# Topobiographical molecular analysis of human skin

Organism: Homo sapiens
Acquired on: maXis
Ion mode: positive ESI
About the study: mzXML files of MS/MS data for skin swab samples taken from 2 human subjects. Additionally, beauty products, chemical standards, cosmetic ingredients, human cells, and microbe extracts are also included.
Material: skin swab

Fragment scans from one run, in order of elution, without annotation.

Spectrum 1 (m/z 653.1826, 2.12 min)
strong (>30%): 337.1031 473.1209
medium (5-30%): 96.0442 211.0295 242.0442 273.1085 312.0489 338.1076 357.0556 365.1390 366.1441 474.1138 591.2264 651.2916

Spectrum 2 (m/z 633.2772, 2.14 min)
strong (>30%): 633.2794
medium (5-30%): 280.0864 325.1255 337.0993 359.3134 376.1370 433.1149 543.2374 587.2773 616.2716 626.0845 630.0439 630.2613 631.0974

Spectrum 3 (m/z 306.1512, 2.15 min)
strong (>30%): 137.0596 138.0613 306.1514
medium (5-30%): 122.0355 139.0665 160.1318 160.9936 166.0569 224.0919 240.0787 242.0698 242.1286 254.0969 274.1216

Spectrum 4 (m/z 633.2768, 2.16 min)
strong (>30%): 633.2784
medium (5-30%): 110.0696 163.0805 170.0051 185.0832 205.0472 245.0640 255.1216 301.1077 336.1270 406.1527 427.1114 529.6441 549.4831

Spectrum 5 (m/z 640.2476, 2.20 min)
strong (>30%): 640.2473
medium (5-30%): 142.9994 155.0224 185.0793 257.0369 258.0626 265.0621 295.0273 313.0507 347.1128 362.1152 365.1348 502.9344 638.2496

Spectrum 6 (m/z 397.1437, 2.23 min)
strong (>30%): 209.0787 397.1469
medium (5-30%): 134.0387 167.0678 168.0766 177.0875 178.0962 187.0656 210.0773 211.0792 237.0752 306.1813 307.1143 379.0768

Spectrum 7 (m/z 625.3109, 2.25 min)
strong (>30%): 625.3125
medium (5-30%): 324.1112 407.1841
weak (<5%): 225.0770 243.0892 280.1219 326.1644 362.1635 408.1796 491.2453 508.2663 579.3091 589.2936 607.3007

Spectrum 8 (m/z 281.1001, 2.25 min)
strong (>30%): 263.0888
medium (5-30%): 149.0184 154.0619 185.0789 191.0669 192.0740 205.0471 208.0551 211.0514 223.0527 232.0575 235.0925 243.0109 281.0972

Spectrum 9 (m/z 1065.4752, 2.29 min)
strong (>30%): 647.2926
medium (5-30%): 155.0793 181.0508 186.0771 300.8300 362.0771 585.2133 625.3161 648.2973 649.2933 661.1799 835.6725 910.9722 1065.4780

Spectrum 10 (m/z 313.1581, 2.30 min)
strong (>30%): 149.0585 313.1599
medium (5-30%): 105.0311 150.0618
weak (<5%): 106.0349 177.0874 212.0844 212.1597 221.0575 253.1059 277.1328 279.0938 281.1100 297.1075

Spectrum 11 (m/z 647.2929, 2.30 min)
strong (>30%): 647.2935
medium (5-30%): 337.1000 629.2830 644.8011
weak (<5%): 283.0843 336.1415 338.1021 435.1862 447.1739 448.1788 450.1742 586.2674 601.2980 602.3098

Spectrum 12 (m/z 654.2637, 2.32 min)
strong (>30%): 654.2660
medium (5-30%): 295.0713 337.1031 338.1076 652.2683
weak (<5%): 210.0383 239.0488 255.0366 257.0579 307.1042 314.1613 325.1305 339.1061 419.1415

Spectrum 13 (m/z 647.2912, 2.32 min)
strong (>30%): 337.1025 647.2918
medium (5-30%): 149.0578 338.1071 432.1663 447.1711 448.1596 629.2833
weak (<5%): 210.0597 239.1309 288.1661 296.1040 630.2932 639.5816

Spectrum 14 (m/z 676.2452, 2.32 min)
strong (>30%): 337.1020 365.1345 676.2474
medium (5-30%): 147.0817 163.0739 207.0585 225.1371 235.0506 289.1119 291.0839 293.0125 317.0513 366.1364 409.1353

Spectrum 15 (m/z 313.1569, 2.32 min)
strong (>30%): 105.0316 149.0582 313.1613
medium (5-30%): 123.0897 129.1015 150.0617 151.1213 154.9828 177.0919 189.1244 219.1021 277.1826 281.1222 311.1512

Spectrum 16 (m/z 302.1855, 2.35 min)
strong (>30%): 102.0907 201.1218 219.1317 253.1716 302.1852
medium (5-30%): 130.0466 132.0990 199.1066 202.1282 257.1519 267.1309 283.1267 285.2749 294.1762

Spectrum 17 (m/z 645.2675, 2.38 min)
strong (>30%): 645.2718
medium (5-30%): 181.0563 206.0220 215.0276 245.0379 281.0601 285.1130 330.2371 332.0677 365.1289 441.1039 457.2017 485.2007 643.2628

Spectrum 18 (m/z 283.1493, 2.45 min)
strong (>30%): 283.1494
medium (5-30%): 121.0621 125.0578 265.1394 281.1382
weak (<5%): 105.0308 111.0782 133.0987 167.0164 171.9887 211.0029 211.0954 249.1109 260.0707

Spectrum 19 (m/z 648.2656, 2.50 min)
strong (>30%): 337.1028 648.2668
medium (5-30%): 266.0431 277.0755 349.0994 631.2564
weak (<5%): 223.0401 250.0495 251.0533 260.0497 338.1104 447.1652 565.1915 645.2749

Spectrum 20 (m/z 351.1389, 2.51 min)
strong (>30%): 351.1411
medium (5-30%): 99.0400 100.0397 139.0706 153.0730 163.0755 195.0652 210.0655 220.9808 225.0960 227.1380 278.1102 309.0234 334.1580

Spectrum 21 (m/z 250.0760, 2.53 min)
strong (>30%): 107.0487 184.0568 193.0615 250.0747
medium (5-30%): 98.9722 126.0989 133.0974 142.9979 153.0903 166.0492 173.1287 193.1484 201.0217 207.1308

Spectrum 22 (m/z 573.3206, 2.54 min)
strong (>30%): 573.3239
medium (5-30%): 145.0681 165.0576 167.0676 170.0751 181.0473 199.0582 277.1169 337.0981 343.0995 365.1289 399.1354 415.1208 420.9377

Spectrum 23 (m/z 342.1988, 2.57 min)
strong (>30%): 105.0318 163.0732 325.1741
medium (5-30%): 109.0669 123.0772 143.0707 164.0771 181.0476 250.0817 267.1496 307.1674 309.1747 326.1690 340.0986

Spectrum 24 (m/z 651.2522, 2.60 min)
strong (>30%): 337.1026 651.2554
medium (5-30%): 338.1055 365.1326
weak (<5%): 250.0432 268.0628 307.1117 309.1304 311.1435 322.0687 395.1574 621.2529 633.2423 648.2691

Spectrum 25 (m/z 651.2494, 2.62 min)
strong (>30%): 337.1033 651.2523
medium (5-30%): 111.0556 166.0825 181.0464 249.0340 309.1282 338.1024 339.1400 343.1140 365.1373 366.1330 407.1671 518.2217

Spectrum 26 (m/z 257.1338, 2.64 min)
strong (>30%): 257.1340
medium (5-30%): 107.0845 111.0765 121.1015 123.0786 155.1090 177.0868 182.0903 193.0875 207.1378 209.1242 223.0870 250.1382 255.1511

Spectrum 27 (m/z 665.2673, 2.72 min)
strong (>30%): 665.2681
medium (5-30%): 163.0424 180.9760 219.1049 265.0673 307.1423 321.1237 323.1454 333.1809 365.1329 432.1182 467.1190 617.2639 647.2606

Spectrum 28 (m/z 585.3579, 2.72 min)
strong (>30%): 585.3610
medium (5-30%): 100.0389 102.0909 168.1011 175.0791 312.1557 365.1417 366.1390
weak (<5%): 181.0480 201.1218 367.1425 434.0877 568.3063 583.1830

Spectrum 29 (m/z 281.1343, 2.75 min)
strong (>30%): 281.1345
medium (5-30%): 123.0477 139.0322 165.0887 167.0704 195.0790 196.1552 198.0840 224.0919 225.1103 251.1218 259.0755 265.1389 279.1149

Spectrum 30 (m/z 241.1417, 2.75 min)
strong (>30%): 239.0886
medium (5-30%): 99.0435 120.0801 125.0953 163.0712 179.1050 189.0907 200.0363 207.1012 220.0867 225.1146
weak (<5%): 128.0599 168.0458

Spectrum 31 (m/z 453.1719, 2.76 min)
strong (>30%): 181.0481 239.0875
medium (5-30%): 153.0509 240.0908
weak (<5%): 199.0662 209.0824 257.0991 297.0387 337.0954

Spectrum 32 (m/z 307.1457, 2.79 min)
strong (>30%): 307.1490
medium (5-30%): 111.0444 149.0509 165.0515 167.0678 167.1064 181.0452 201.1132 202.1056 259.1079 267.0683 274.0962 277.0633 289.1448

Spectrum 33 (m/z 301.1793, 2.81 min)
strong (>30%): 201.1226 301.1800
medium (5-30%): 102.0905 202.1255

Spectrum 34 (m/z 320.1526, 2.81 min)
strong (>30%): 320.1536
medium (5-30%): 149.0579 151.0385 177.0541 273.1104 301.1067
weak (<5%): 152.0392 155.9928 207.1336 211.0750 239.0706 257.0798 269.0735 270.0932

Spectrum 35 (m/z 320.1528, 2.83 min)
strong (>30%): 320.1529
medium (5-30%): 151.0379 156.0738 177.0542 178.0569 189.0888 193.0615 195.0773 239.0730 249.1071 257.0795 273.1158 301.1089 303.1208

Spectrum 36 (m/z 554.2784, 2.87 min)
strong (>30%): 337.1034 554.2773
medium (5-30%): 111.0438 120.0797 149.0970 155.0780 181.0562 184.9912 191.1200 267.1499 307.1520 309.1735 337.1466 338.1074

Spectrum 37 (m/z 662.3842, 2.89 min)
strong (>30%): 662.3864
medium (5-30%): 120.0797 121.0687 165.0541 185.1075 185.1648 213.1598 263.0676 341.2451 342.1407 461.1912 487.9638 499.1935 539.1672

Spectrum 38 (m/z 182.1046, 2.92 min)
strong (>30%): 163.1318 182.1050
medium (5-30%): 107.0688 164.1332

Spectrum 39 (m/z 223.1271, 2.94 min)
strong (>30%): 223.1283
medium (5-30%): 163.1313 185.1124 206.1219 207.1355 214.1201 219.0903
weak (<5%): 117.0404 130.0452 160.0806 164.1010 177.1282 185.0453 221.1184

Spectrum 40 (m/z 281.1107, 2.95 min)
strong (>30%): 227.1262 245.1366
medium (5-30%): 118.0859 125.0966 171.0991 189.1107 219.0770 220.0783 228.1272 237.0850 238.0856 245.0707 246.1400 263.1341

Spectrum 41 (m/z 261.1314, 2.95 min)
strong (>30%): 125.0952 171.0997 189.1100 227.1258 245.1365
medium (5-30%): 107.0842 155.0715 172.1024 182.1051 209.1520 210.1548 227.1619 228.1275 261.1308

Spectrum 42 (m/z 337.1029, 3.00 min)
strong (>30%): 337.1042
medium (5-30%): 107.0857 201.0301 265.0835 317.0963 322.1935 335.1805
weak (<5%): 146.0275 151.0870 183.0444 209.0681 224.1246 261.0302 263.1449

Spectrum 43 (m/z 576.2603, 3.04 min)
strong (>30%): 576.2632
medium (5-30%): 171.0357 185.1200 191.0333 209.0500 227.0555 245.0679 246.0745 263.0767 365.1268 389.1829 390.1836 490.7827
weak (<5%): 136.0810

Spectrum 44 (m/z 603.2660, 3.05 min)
strong (>30%): 227.0575 245.0682 415.1619 416.1653
medium (5-30%): 209.0474 263.0792 365.1291 417.1662 433.1748
weak (<5%): 210.0521

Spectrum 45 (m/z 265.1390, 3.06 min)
strong (>30%): 265.1402
medium (5-30%): 105.0708 173.0560 197.1171 209.1163 245.0651 249.1474 263.0798 263.1247
weak (<5%): 125.0628 142.1399 208.1462 210.1183 249.1091

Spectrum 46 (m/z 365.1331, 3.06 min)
strong (>30%): 365.1336
weak (<5%): 107.0850 162.0664 192.0970 204.1428 211.1386 243.0957 268.1675 278.1299 291.2657 293.2030 309.0896 310.2057 363.1765

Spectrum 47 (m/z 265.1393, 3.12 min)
strong (>30%): 265.1396
medium (5-30%): 125.0539 127.1122 178.0830 191.1079 207.1335 209.1144 210.1143 223.1048 229.1403 231.1366 247.0724 263.1208 263.1497

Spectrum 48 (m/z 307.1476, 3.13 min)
strong (>30%): 307.1498
medium (5-30%): 173.1274 291.1097 305.1279
weak (<5%): 99.0437 101.0624 107.0857 133.0643 137.0574 160.1184 211.1300 249.1487 255.1692 273.1437

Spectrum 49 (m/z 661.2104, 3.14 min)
strong (>30%): 181.0480
medium (5-30%): 149.0582 151.0375 177.0548 207.0621 273.1098 301.1006 319.1157 321.1651 343.1012 365.1336 403.1411 552.5211 656.2357

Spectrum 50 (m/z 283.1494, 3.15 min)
strong (>30%): 253.0792 283.1508
medium (5-30%): 121.0315 124.0576 165.0670 181.0883 191.1008 231.1435 247.1349 254.0556 254.0810 263.0868 265.1377 267.1884

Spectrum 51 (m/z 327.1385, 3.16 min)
strong (>30%): 327.1389
medium (5-30%): 325.1613 325.1959
weak (<5%): 102.0883 133.0689 153.0881 179.1017 185.1156 198.0783 205.9935 258.2047 267.1592 275.1703 285.2729

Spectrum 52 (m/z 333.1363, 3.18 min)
strong (>30%): 149.0588
medium (5-30%): 105.0320 119.0883 149.0898 150.0620 163.0754 182.0984 265.1774 297.1325 315.1226 324.1333 331.1169 331.1918 333.1346

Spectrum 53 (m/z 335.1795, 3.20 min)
strong (>30%): 149.0597 335.1817
medium (5-30%): 105.0299 125.0939 150.0611 185.1142 197.1114 202.0886 240.1140 244.1373 257.0623 273.1918 282.1063 299.1513

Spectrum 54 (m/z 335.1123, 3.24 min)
strong (>30%): 230.0688
medium (5-30%): 105.0327 149.0572 160.9919 197.0128 267.0508 285.0587
weak (<5%): 150.0635 316.1288 333.1316 333.1693

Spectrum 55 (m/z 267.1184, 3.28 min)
strong (>30%): 265.1376 267.1175
medium (5-30%): 101.0604 109.0636 131.0810 173.0655 173.0941 183.1031 209.1154 231.1355 248.1610 249.1439 250.1192 251.1299

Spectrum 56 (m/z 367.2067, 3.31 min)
strong (>30%): 365.1349 367.2072
medium (5-30%): 251.1225 252.1317 291.1603 293.1315 309.1653 310.1717 365.1963
weak (<5%): 167.0686

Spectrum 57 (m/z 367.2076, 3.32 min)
strong (>30%): 365.1339 367.2054
medium (5-30%): 251.1244 252.1345 291.1550 309.1673 365.1902
weak (<5%): 185.1127 223.1290 293.1290

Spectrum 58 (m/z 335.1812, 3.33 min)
strong (>30%): 335.1808
medium (5-30%): 123.0454 149.0596 199.1288 210.1343 221.0847 231.1040 233.0636 233.0910 248.1672 251.1389 268.1022 319.1906 333.1623

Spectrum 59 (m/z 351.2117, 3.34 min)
strong (>30%): 351.2113
medium (5-30%): 105.0687 120.0797 129.0946 167.0327 189.0449 236.1010 252.0756 255.1405 289.0972 311.1342 324.1448 349.1613 349.1943

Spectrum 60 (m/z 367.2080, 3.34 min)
strong (>30%): 365.1345 367.2094
medium (5-30%): 251.1225 309.1655 365.1906
weak (<5%): 243.0932 293.1337

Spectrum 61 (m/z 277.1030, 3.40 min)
strong (>30%): 277.1026
medium (5-30%): 141.9586 205.0896 217.1067 235.1689 262.1383
weak (<5%): 118.0686 135.0762 140.0452 174.0730 180.0543 195.0844 240.1555 261.1463

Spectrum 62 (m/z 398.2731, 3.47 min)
strong (>30%): 147.1003 398.2721
medium (5-30%): 103.0729 129.0902 133.0845 148.0998 173.1150 177.0892 177.1098 191.1264 223.0981 235.1562 381.2516 382.2487

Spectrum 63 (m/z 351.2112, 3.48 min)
strong (>30%): 349.1956 351.2136
medium (5-30%): 100.0754 154.1242 170.0566 171.0635 181.1301 183.0980 195.0975 225.1093 297.1480 297.1797 333.2062 349.1610

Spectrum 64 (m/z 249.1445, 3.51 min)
strong (>30%): 249.1442
medium (5-30%): 123.0808 128.0667 133.0506 179.0736 180.0704 193.1177 195.0346 202.0991 211.0666 221.0752 231.1798 233.0821 247.0989

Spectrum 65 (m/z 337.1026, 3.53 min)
strong (>30%): 337.1031
medium (5-30%): 335.1487 335.1803
weak (<5%): 98.9786 144.0497 145.0954 155.1090 205.1553 209.0666 210.1028 236.1272 255.1628 317.1330 321.1861

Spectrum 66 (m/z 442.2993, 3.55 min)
strong (>30%): 147.1002 442.2997
medium (5-30%): 103.0736 117.0856 129.0892 133.0847 143.1016 148.1044 173.1158 191.1283 233.0750 349.1839 425.2717 439.2185

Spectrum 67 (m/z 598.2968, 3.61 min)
strong (>30%): 184.0716 598.2995
medium (5-30%): 124.0000 124.9995 125.0638 133.0634 149.0945 151.0756 167.0677 302.1763 341.1573 488.2575 595.3358 596.3785

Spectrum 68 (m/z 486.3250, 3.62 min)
strong (>30%): 486.3253
medium (5-30%): 103.0746 129.0902 147.1001 191.1287 469.2980
weak (<5%): 117.0900 133.0856 173.1150 177.1110 217.1385 221.1343 279.1764 483.2494

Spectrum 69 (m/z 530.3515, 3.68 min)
strong (>30%): 530.3525
medium (5-30%): 103.0726 173.1179 235.1293 337.2009 366.1402
weak (<5%): 122.0617 177.1053 202.1394 215.0742 224.0873 409.1110 478.2771 480.2950

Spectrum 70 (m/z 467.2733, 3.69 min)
strong (>30%): 467.2703
medium (5-30%): 139.0483 141.1178 151.1114 177.1079 194.0584 195.0679 265.1339 279.0757 342.1019 374.2267 375.1927 447.2534 465.2413

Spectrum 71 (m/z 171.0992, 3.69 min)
strong (>30%): 155.1055
medium (5-30%): 93.0698 95.0848 107.0843 109.1003 113.0602 117.0705 119.0844 127.1104 137.0959 156.1140 160.0756
weak (<5%): 125.0939 145.1039

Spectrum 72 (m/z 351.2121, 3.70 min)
strong (>30%): 351.2127
medium (5-30%): 349.1962
weak (<5%): 135.0809 181.0990 191.0128 195.0984 200.0868 213.0932 273.1490 277.1129 277.2126 315.1591 322.1506 331.1950

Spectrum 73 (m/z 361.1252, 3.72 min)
strong (>30%): 105.0317 163.0742 329.1001 359.2017
medium (5-30%): 106.0362 164.0766 167.0687 179.0667 180.0723 197.0611 321.0971 330.1012 333.1369 361.1251

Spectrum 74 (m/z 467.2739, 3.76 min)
strong (>30%): 467.2726
medium (5-30%): 93.0390 95.0842 97.0986 139.0474 189.0804 252.1360 267.1537 311.1095 380.9757 431.2090 431.2957 432.2996 465.2354

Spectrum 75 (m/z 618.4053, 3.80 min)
strong (>30%): 618.4072
medium (5-30%): 109.0636 129.0863 131.0863 135.0775 147.1015 185.1263 280.1606 307.1461 358.0892 365.1338 368.7086 441.2747 505.0942

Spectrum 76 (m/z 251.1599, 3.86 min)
strong (>30%): 251.1620
medium (5-30%): 109.1010 113.0612 123.0854 132.1005 162.0563 175.1068 179.0074 191.1062 191.1434 204.1340 222.1080 233.1487 249.1443

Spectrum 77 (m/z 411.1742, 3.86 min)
strong (>30%): 217.0816
medium (5-30%): 177.0929 215.0187 218.0887 224.1036 305.0641 313.1610 314.1081 351.1423 373.2246 374.2805 409.1868 409.2110 409.2558

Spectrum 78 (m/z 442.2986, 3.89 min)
strong (>30%): 147.1006 442.2984
medium (5-30%): 103.0752 117.0906 123.1182 125.0983 137.0560 151.0453 191.1298 215.0303 253.1246 261.1064 405.1967 440.2436

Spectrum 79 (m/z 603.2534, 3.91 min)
strong (>30%): 365.1351 603.2508
medium (5-30%): 112.0739 194.0527 261.1094 293.1687 301.9240 366.1319 380.9020 387.1368 388.1378 445.7716 489.2885 601.3504

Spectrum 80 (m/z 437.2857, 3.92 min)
strong (>30%): 437.2840
medium (5-30%): 91.0521 113.0569 161.0555 173.0253 175.0790 183.1434 188.1003 239.0876 315.1378 346.0219 417.1593 422.2600 435.2584

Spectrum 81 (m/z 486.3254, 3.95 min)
strong (>30%): 147.0996 486.3266
medium (5-30%): 103.0747 104.0775 148.1029 157.0875 173.1169 177.1132 191.1277 235.1507 265.1579 390.6529 429.2753
weak (<5%): 123.0411

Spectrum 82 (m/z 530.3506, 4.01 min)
strong (>30%): 530.3511
medium (5-30%): 103.0734 105.0320 111.0387 133.0849 147.0993 171.0992 191.1276 221.0899 261.1099 293.1727 295.1801 365.1357 513.3215

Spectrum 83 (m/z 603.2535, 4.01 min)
strong (>30%): 365.1333
medium (5-30%): 259.0979 261.1060 262.1120 366.1359 367.1342 601.2402
weak (<5%): 365.1881 433.1764

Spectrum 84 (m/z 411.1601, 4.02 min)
strong (>30%): 411.1605
medium (5-30%): 125.0969 155.0991 158.0496 191.1411 213.8891 222.1585 227.1258 236.0784 239.0908 259.1704 296.1517 334.1505 409.2412

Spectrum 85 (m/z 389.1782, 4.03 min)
strong (>30%): 389.1786
medium (5-30%): 111.0416 155.0685 173.0775 236.0756 251.0426 345.1527
weak (<5%): 95.0486 123.1183 156.0778 210.0970 217.1071 259.1384 352.2197

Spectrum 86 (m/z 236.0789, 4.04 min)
strong (>30%): 105.0321 163.0746 236.0791
medium (5-30%): 117.0900

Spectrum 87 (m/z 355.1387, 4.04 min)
strong (>30%): 236.0793
medium (5-30%): 155.0688 214.0845 237.0829 238.0760 273.0619 291.0710 355.1403

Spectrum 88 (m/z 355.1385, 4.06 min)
strong (>30%): 236.0777
medium (5-30%): 101.0564 145.0183 155.0673 180.0543 181.0588 197.0108 210.0278 214.0839 258.0998 261.1136 261.1393 279.0979 353.1946

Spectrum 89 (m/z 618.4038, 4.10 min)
strong (>30%): 618.4037
medium (5-30%): 103.0737 123.0807 147.0961 151.0772 169.0808 259.0743 291.1647 387.2023 426.8893 440.2105 450.2029 471.2558 475.1758

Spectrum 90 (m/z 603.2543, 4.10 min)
strong (>30%): 261.1069 365.1347
medium (5-30%): 245.1529 259.0926 262.1130 351.1854 354.2247 363.1664 365.1841 366.1376 367.1416 428.9333 452.2300
weak (<5%): 261.0333

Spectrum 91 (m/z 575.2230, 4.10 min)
strong (>30%): 261.1068 337.1037
medium (5-30%): 123.0432 126.1010 193.1275 206.1246 245.1105 259.0922 327.1658 335.1433 338.1058 357.0442 365.1388 408.2547
